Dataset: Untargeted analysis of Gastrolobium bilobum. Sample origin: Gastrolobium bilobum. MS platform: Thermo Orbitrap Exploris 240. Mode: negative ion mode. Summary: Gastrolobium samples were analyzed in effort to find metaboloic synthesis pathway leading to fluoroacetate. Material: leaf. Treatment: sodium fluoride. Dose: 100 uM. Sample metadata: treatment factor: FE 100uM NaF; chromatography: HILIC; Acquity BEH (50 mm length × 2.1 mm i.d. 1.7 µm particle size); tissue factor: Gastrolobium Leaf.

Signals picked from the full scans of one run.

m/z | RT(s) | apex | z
133.0506 | 105 | 3.8e5 | -
279.0834 | 105 | 2.3e5 | -
319.1334 | 105 | 1.8e5 | -
347.0710 | 105 | 9.0e4 | -
296.0734 | 105 | 8.5e4 | -
227.0594 | 105 | 6.6e4 | -
239.0665 | 105 | 6.0e4 | -
158.0459 | 105 | 5.7e4 | -
89.0244 | 105 | 5.6e5 | -
243.0623 | 105 | 5.3e5 | 1
421.1353 | 105 | 3.9e5 | 1
80.9748 | 105 | 3.3e5 | -
187.0379 | 105 | 3.2e5 | -
218.0306 | 105 | 1.4e5 | -
68.9957 | 105 | 1.3e5 | -
365.1389 | 105 | 1.2e5 | -
375.1296 | 105 | 7.1e4 | -
413.1042 | 105 | 6.2e4 | -
197.0667 | 105 | 5.1e5 | 1
151.0612 | 105 | 3.2e5 | -
411.1065 | 105 | 1.6e5 | -
189.0349 | 105 | 1.1e5 | -
265.0541 | 105 | 5.7e4 | -
327.1086 | 105 | 9.8e4 | -
172.8679 | 105 | 6.9e4 | -
371.0984 | 105 | 9.4e4 | -
280.9084 | 106 | 2.7e5 | -
432.8570 | 106 | 9.2e4 | -
196.9470 | 106 | 1.5e5 | -
104.9539 | 106 | 6.2e4 | -
155.8742 | 106 | 2.0e5 | -
342.8774 | 106 | 1.5e5 | -
310.1146 | 106 | 1.4e5 | -
341.0878 | 106 | 1.2e5 | -
274.8900 | 106 | 8.0e4 | -
338.8671 | 106 | 6.5e4 | -
226.8013 | 106 | 5.7e4 | -
426.8387 | 106 | 1.1e5 | -
348.8959 | 106 | 1.7e5 | -
254.9056 | 106 | 7.0e4 | -
91.0001 | 107 | 3.6e5 | -
187.0976 | 107 | 9.4e4 | -
242.9997 | 107 | 6.5e4 | -
87.0200 | 107 | 5.6e4 | -
350.0720 | 107 | 2.5e5 | 1
366.0458 | 107 | 2.0e5 | 1
328.0900 | 107 | 1.3e5 | -
333.1067 | 107 | 1.2e5 | -
371.0626 | 107 | 1.2e5 | -
434.0334 | 107 | 1.2e5 | -
439.0495 | 107 | 1.0e5 | -
196.9943 | 107 | 7.0e4 | -
423.0763 | 107 | 6.1e4 | -
502.0205 | 107 | 5.9e4 | -
286.0979 | 107 | 5.6e4 | -
118.9925 | 107 | 3.1e5 | -
355.0887 | 107 | 1.9e5 | -
68.9957 | 107 | 1.7e5 | -
318.0613 | 107 | 1.1e5 | -
318.1461 | 107 | 8.1e4 | -
183.0158 | 107 | 7.9e4 | -
323.0778 | 107 | 7.5e4 | -
418.0596 | 107 | 6.4e4 | -
329.0884 | 107 | 5.9e4 | -
276.0177 | 107 | 5.7e4 | -
89.0244 | 107 | 5.8e5 | -
356.0989 | 107 | 1.7e5 | -
325.1074 | 107 | 6.3e4 | -
160.0615 | 108 | 2.0e5 | -
345.0596 | 108 | 5.6e4 | -
146.9660 | 108 | 1.4e5 | -
189.0350 | 108 | 1.1e5 | -
371.0984 | 108 | 6.0e4 | -
381.0959 | 108 | 5.9e4 | -
172.9579 | 108 | 4.5e5 | -
197.0667 | 108 | 3.9e5 | 1
187.0379 | 108 | 3.5e5 | -
80.9748 | 108 | 3.1e5 | -
151.0612 | 108 | 3.0e5 | -
391.1249 | 108 | 1.6e5 | -
389.1120 | 108 | 7.7e4 | -
265.0541 | 108 | 6.8e4 | -
264.9345 | 108 | 3.2e5 | -
332.9219 | 108 | 2.0e5 | -
129.9758 | 108 | 2.0e5 | -
102.9568 | 108 | 2.0e5 | -
316.8748 | 108 | 5.5e4 | -
194.9058 | 108 | 1.9e5 | -
416.8832 | 108 | 7.9e4 | -
192.9288 | 108 | 6.6e4 | -
478.8524 | 108 | 6.3e4 | -
238.9318 | 108 | 6.3e4 | -
443.1196 | 108 | 1.9e5 | -
410.8648 | 108 | 1.6e5 | -
400.9094 | 108 | 1.0e5 | -
93.0079 | 108 | 5.4e5 | -
220.0826 | 108 | 5.1e5 | 1
119.0350 | 108 | 2.7e5 | -
180.8997 | 108 | 1.4e5 | -
267.0624 | 108 | 6.0e4 | -
